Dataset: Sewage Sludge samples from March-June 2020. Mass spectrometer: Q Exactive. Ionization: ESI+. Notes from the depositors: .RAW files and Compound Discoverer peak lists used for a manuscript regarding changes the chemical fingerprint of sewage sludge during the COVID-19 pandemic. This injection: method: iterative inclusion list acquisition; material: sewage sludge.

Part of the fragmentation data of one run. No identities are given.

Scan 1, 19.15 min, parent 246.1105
(88.0762,385)
(102.1196,149)
(106.0865,208)
(219.0996,282)
(228.2319,212)
(246.1103,999)

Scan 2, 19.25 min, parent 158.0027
(78.9978,63)
(85.1018,32)
(97.0080,408)
(106.9923,231)
(125.0025,999)

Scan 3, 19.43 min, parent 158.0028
(97.0082,375)
(106.9923,163)
(125.0027,999)

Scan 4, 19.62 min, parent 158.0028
(64.0552,35)
(97.0080,359)
(106.9923,221)
(125.0026,999)

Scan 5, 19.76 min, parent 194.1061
(58.0660,228)
(107.0496,120)
(135.0440,999)
(149.0598,457)
(149.9583,161)
(188.9248,374)

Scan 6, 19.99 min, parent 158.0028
(67.9357,34)
(97.0020,62)
(97.0079,428)
(106.9923,287)
(125.0025,999)
(134.8562,36)
(149.8572,43)

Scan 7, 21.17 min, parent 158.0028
(52.9385,33)
(87.9477,42)
(97.0079,377)
(102.0912,50)
(106.9922,277)
(113.0422,40)
(125.0025,999)
(153.1981,42)

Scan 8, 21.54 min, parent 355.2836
(57.0707,45)
(107.0498,23)
(179.0336,999)
(193.0491,25)
(197.0443,317)
(235.0955,57)
(299.0909,210)
(355.2834,26)

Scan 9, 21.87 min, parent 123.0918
(53.9401,9)
(55.9352,22)
(67.0550,25)
(72.9379,390)
(79.0547,14)
(81.0703,34)
(82.0656,11)
(90.9483,141)
(92.0107,14)
(95.0497,18)
(95.0863,15)
(100.0248,22)
(108.9585,40)
(113.9639,54)
(118.0350,9)
(123.0918,999)

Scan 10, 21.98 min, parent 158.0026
(71.9281,48)
(78.9979,48)
(92.0119,74)
(93.0312,44)
(97.0079,526)
(106.9922,315)
(125.0025,999)

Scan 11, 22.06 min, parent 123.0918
(55.9352,23)
(67.0549,11)
(71.9296,11)
(72.9379,378)
(79.0547,27)
(81.0706,42)
(82.0658,13)
(90.9482,128)
(92.0119,11)
(95.0498,12)
(100.0245,18)
(106.8839,9)
(108.9585,37)
(113.9639,63)
(118.0356,14)
(123.0918,999)

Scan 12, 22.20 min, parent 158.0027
(61.9595,40)
(97.0080,460)
(106.9925,289)
(125.0025,999)

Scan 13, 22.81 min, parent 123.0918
(51.0107,8)
(55.9352,24)
(67.0549,18)
(71.9301,12)
(72.9379,357)
(79.0547,16)
(81.0704,33)
(82.0655,14)
(86.8716,7)
(90.9483,135)
(95.0497,10)
(95.0863,13)
(100.0246,19)
(108.9586,40)
(113.9636,41)
(118.0352,19)
(123.0918,999)

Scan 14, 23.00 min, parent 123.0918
(55.9353,24)
(67.0550,17)
(72.9379,422)
(79.0547,15)
(81.0703,31)
(90.9482,120)
(95.0494,11)
(95.0859,14)
(100.0249,21)
(108.9584,32)
(113.9637,45)
(118.0350,14)
(123.0918,999)

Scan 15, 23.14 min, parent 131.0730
(57.0735,36)
(71.9301,140)
(75.0743,35)
(87.0048,306)
(88.0048,276)
(89.9406,101)
(97.0099,360)
(106.0148,68)
(107.9507,173)
(113.9641,121)
(115.9643,121)
(125.9612,311)
(131.0730,999)

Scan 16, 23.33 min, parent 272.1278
(57.0709,27)
(72.0815,27)
(95.0860,24)
(184.1784,38)
(201.0544,33)
(240.2320,90)
(241.2353,999)
(255.2510,126)

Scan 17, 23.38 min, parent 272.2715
(57.0708,29)
(72.0816,23)
(95.0861,22)
(109.1014,20)
(184.1779,40)
(240.2316,84)
(241.2352,999)
(255.2509,132)

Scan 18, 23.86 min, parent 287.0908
(59.0031,22)
(96.0891,35)
(114.0212,26)
(133.0647,38)
(153.0181,200)
(161.0592,131)
(177.2029,23)
(180.7955,25)
(185.1807,34)
(204.8786,26)
(240.2316,29)
(241.2351,311)
(242.2380,999)
(287.0918,221)

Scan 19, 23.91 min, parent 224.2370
(93.0703,198)
(121.0646,67)
(155.9745,122)
(162.1817,40)
(165.0550,161)
(177.9566,81)
(200.9725,96)
(219.8733,39)
(224.2368,999)

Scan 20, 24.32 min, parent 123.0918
(55.9351,20)
(67.0548,9)
(72.9379,355)
(79.0548,15)
(81.0704,40)
(82.0656,12)
(90.9482,126)
(95.0497,10)
(95.0861,13)
(100.0245,20)
(108.9584,32)
(113.9638,47)
(118.0348,12)
(123.0918,999)

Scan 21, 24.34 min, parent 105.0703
(60.9266,33)
(79.0548,145)
(95.0495,112)
(103.0547,95)
(105.0702,999)

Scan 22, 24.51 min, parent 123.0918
(55.9353,22)
(67.0549,19)
(71.9299,12)
(72.9379,404)
(79.0548,18)
(81.0706,51)
(90.9483,133)
(95.0500,10)
(95.0861,17)
(99.9483,9)
(100.0246,16)
(105.0010,20)
(108.9586,44)
(113.9638,57)
(123.0918,999)

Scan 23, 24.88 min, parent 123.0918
(55.9352,28)
(67.0550,20)
(72.9379,357)
(79.0549,17)
(81.0706,45)
(82.0655,18)
(90.9482,113)
(95.0860,12)
(100.0247,23)
(108.9583,39)
(113.9637,42)
(118.0352,15)
(123.0918,999)

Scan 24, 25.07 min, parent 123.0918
(55.9352,22)
(67.0549,19)
(72.9379,398)
(79.0548,15)
(81.0705,28)
(82.0660,11)
(90.9482,132)
(95.0489,9)
(95.0859,11)
(100.0248,19)
(108.0684,8)
(108.9587,39)
(113.9640,52)
(118.0347,13)
(123.0918,999)

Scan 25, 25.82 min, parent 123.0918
(55.9353,27)
(67.0549,26)
(72.9379,382)
(79.0547,12)
(81.0705,37)
(82.0655,8)
(90.9482,120)
(95.0496,11)
(95.0860,12)
(100.0246,14)
(108.9586,37)
(113.9635,63)
(118.0352,15)
(123.0917,999)

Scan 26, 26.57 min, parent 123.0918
(55.9354,35)
(67.0551,21)
(72.9379,451)
(79.0548,16)
(81.0704,53)
(82.0658,11)
(90.9482,148)
(95.0492,14)
(95.0861,14)
(100.0247,22)
(108.9586,43)
(113.9641,60)
(118.0351,13)
(123.0918,999)

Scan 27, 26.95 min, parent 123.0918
(55.9353,34)
(67.0549,12)
(72.9379,435)
(79.0547,11)
(81.0706,42)
(90.9482,147)
(95.0862,13)
(100.0247,17)
(108.9585,42)
(113.9641,57)
(123.0918,999)

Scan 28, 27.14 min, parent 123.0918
(55.9353,30)
(67.0550,20)
(72.9379,471)
(79.0549,10)
(81.0705,73)
(90.9483,154)
(95.0859,20)
(100.0246,22)
(108.9585,29)
(113.9639,74)
(123.0918,999)

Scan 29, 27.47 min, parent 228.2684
(52.0568,87)
(57.0707,179)
(66.0859,85)
(71.0863,100)
(228.2676,999)

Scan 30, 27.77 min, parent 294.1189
(57.0707,95)
(63.9929,42)
(71.0861,113)
(104.1084,50)
(135.9885,999)
(136.9722,44)
(160.1325,48)
(163.9832,263)
(181.9937,903)
(227.8995,51)

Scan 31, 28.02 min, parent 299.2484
(57.0708,34)
(71.0863,34)
(72.0815,31)
(95.0860,30)
(211.2053,21)
(268.2629,999)
(282.2786,143)

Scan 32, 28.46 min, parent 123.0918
(55.9353,55)
(72.9379,738)
(81.0707,37)
(90.9482,236)
(100.0248,24)
(108.9586,57)
(113.9638,92)
(123.0918,999)

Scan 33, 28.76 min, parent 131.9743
(62.9298,188)
(72.9378,34)
(86.0970,323)
(88.0046,130)
(89.0023,62)
(90.9037,999)
(97.0098,79)
(98.0075,43)
(99.0037,54)
(100.0247,100)
(108.9140,82)
(115.9641,67)
(118.0347,43)
(121.9662,248)
(122.0192,164)

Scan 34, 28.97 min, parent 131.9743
(62.9299,152)
(69.0708,25)
(72.9379,38)
(86.0969,270)
(88.0048,203)
(89.0024,59)
(90.9038,999)
(92.9494,27)
(97.0098,147)
(98.0078,50)
(99.0040,39)
(100.0247,114)
(108.9143,36)
(115.9643,112)
(117.9599,71)
(118.0350,48)
(121.9662,245)
(122.0193,79)

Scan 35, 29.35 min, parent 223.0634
(56.0831,221)
(89.9257,296)
(161.9532,291)
(172.9432,289)
(209.0109,312)
(223.0637,999)

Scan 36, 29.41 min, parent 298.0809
(57.0705,280)
(61.0745,140)
(70.9126,149)
(81.0705,263)
(91.0579,259)
(121.1008,184)
(267.9991,441)
(284.0305,999)

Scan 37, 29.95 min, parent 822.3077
(87.0449,59)
(89.0602,999)
(107.0707,46)
(133.0856,306)
(177.1128,50)
(177.1666,42)
(354.9647,49)
(391.0352,252)
(435.0662,103)
(460.2096,46)
(473.2632,47)
(479.0807,46)
(492.1716,46)
(518.1682,53)
(628.2772,45)
(704.8955,48)

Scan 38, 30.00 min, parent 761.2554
(70.9902,44)
(87.0449,60)
(89.0602,999)
(133.0858,416)
(391.0352,360)
(435.0622,139)
(479.0868,96)
(587.5123,61)
(681.7471,66)

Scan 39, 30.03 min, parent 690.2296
(66.9223,59)
(89.0602,999)
(89.1128,54)
(92.0096,121)
(92.0144,86)
(133.0857,317)
(204.1114,67)
(213.2042,66)
(262.8628,72)
(265.1166,73)
(340.9978,70)
(391.0346,212)
(479.0884,99)
(512.4081,69)
(673.2058,85)
(681.7205,78)

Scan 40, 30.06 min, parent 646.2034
(63.9392,54)
(88.9965,58)
(89.0603,999)
(92.0112,80)
(133.0855,313)
(142.9668,55)
(296.2516,64)
(391.0345,312)
(629.1750,184)
